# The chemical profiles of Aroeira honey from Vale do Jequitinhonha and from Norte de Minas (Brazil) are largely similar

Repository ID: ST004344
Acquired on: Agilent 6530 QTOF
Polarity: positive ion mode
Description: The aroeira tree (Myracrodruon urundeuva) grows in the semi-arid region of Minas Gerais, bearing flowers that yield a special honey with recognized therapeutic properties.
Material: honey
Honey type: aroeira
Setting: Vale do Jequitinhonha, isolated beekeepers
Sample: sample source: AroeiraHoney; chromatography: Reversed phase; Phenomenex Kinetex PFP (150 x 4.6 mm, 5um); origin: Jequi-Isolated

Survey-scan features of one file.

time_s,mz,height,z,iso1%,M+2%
203,130.050,1.1e4,1,5,-
203,383.146,1.1e4,-,-,-
203,110.061,9.7e3,-,-,-
203,256.082,9.5e3,1,15,-
203,363.091,8.4e3,-,-,-
203,274.093,7.8e3,-,-,-
203,347.096,7.3e3,-,-,-
203,226.071,4.6e3,-,-,-
203,338.124,4.1e4,1,17,-
203,329.086,5.0e3,-,-,-
203,296.076,4.3e3,1,25,-
207,116.071,4.5e3,-,-,-
232,106.066,6.0e3,-,-,-
233,338.124,1.5e4,1,22,5
249,116.977,6.4e3,-,-,-
250,106.066,4.5e3,-,-,-
258,136.062,1.3e4,-,-,-
259,268.104,6.6e3,1,16,-
267,301.142,4.6e4,1,18,3
267,106.065,7.6e3,-,-,-
268,149.024,7.2e4,1,9,2
268,922.010,3.1e4,1,21,3
268,136.931,1.1e4,-,-,-
268,118.920,8.2e3,-,-,-
274,413.267,5.9e3,-,-,-
274,106.066,4.9e3,-,-,-
274,121.029,4.3e3,-,-,-
277,121.051,1.1e4,-,-,-
280,268.105,8.6e3,-,-,-
281,136.062,1.7e4,1,10,-
290,326.124,5.3e4,1,19,-
292,146.060,2.7e4,1,13,-
294,344.135,2.2e4,1,19,-
297,300.145,4.6e3,-,-,-
298,132.103,6.0e3,1,15,-
299,137.060,3.9e3,-,-,-
300,147.045,1.4e4,-,-,-
301,136.076,1.0e5,1,10,1
301,123.044,6.3e4,1,10,-
301,165.055,2.9e4,1,11,-
301,182.082,6.5e3,1,18,-
301,329.085,5.2e3,1,16,-
301,107.050,3.7e3,-,-,-
302,119.050,2.7e4,1,11,-
305,282.134,5.6e3,-,-,-
309,276.145,1.0e5,1,14,2
310,248.150,4.4e3,1,14,-
311,294.155,2.4e4,1,18,-
311,230.139,8.5e3,1,15,-
312,258.134,8.4e3,1,16,-
313,316.137,3.9e3,-,-,-
314,106.066,5.2e3,-,-,-
318,150.093,4.1e3,-,-,-
326,146.060,4.1e4,1,12,-
327,121.051,1.1e4,-,-,-
329,338.124,1.6e4,1,17,6
332,456.208,5.2e3,1,23,-
333,383.146,1.5e4,1,22,5
334,152.057,4.0e3,1,17,-
337,162.103,6.4e3,-,-,-
338,121.063,2.5e4,1,11,-
340,242.944,6.4e3,-,-,-
340,180.102,3.8e3,-,-,-
341,146.060,5.8e3,1,16,-
344,174.055,2.2e4,1,14,-
347,232.134,5.2e3,-,-,-
357,160.076,6.7e3,-,-,-
369,180.102,5.0e3,1,12,-
373,173.072,3.9e3,-,-,-
376,310.129,1.0e5,1,18,3
376,292.118,3.7e4,1,17,3
376,246.113,4.9e3,1,28,-
377,160.076,6.7e4,1,12,-
377,130.065,5.7e3,-,-,-
381,131.930,3.9e3,-,-,-
382,409.197,2.5e4,1,22,4
392,265.127,9.4e3,-,-,-
392,162.091,4.1e3,-,-,-
393,372.103,6.0e3,-,-,-
393,693.217,5.2e3,-,-,-
393,208.097,4.7e3,-,-,-
393,132.081,1.6e4,-,-,-
394,310.131,1.1e6,1,22,3
394,328.140,3.7e5,1,17,3
394,292.118,8.1e4,1,17,-
394,264.123,6.0e4,-,-,-
394,178.086,1.5e4,1,14,-
394,161.068,1.0e4,1,16,-
394,246.113,5.8e3,1,20,-
395,282.134,2.5e4,1,16,4
396,501.158,5.2e3,1,22,-
397,472.182,2.6e4,1,26,6
397,366.094,1.5e4,-,-,-
397,490.192,7.4e4,1,23,6
398,350.122,2.4e5,1,17,3
398,204.034,8.2e3,1,17,-
398,531.165,7.5e3,1,27,10
398,120.087,1.2e6,-,-,-
398,103.055,4.8e5,1,11,-
398,121.084,4.1e5,1,4,-
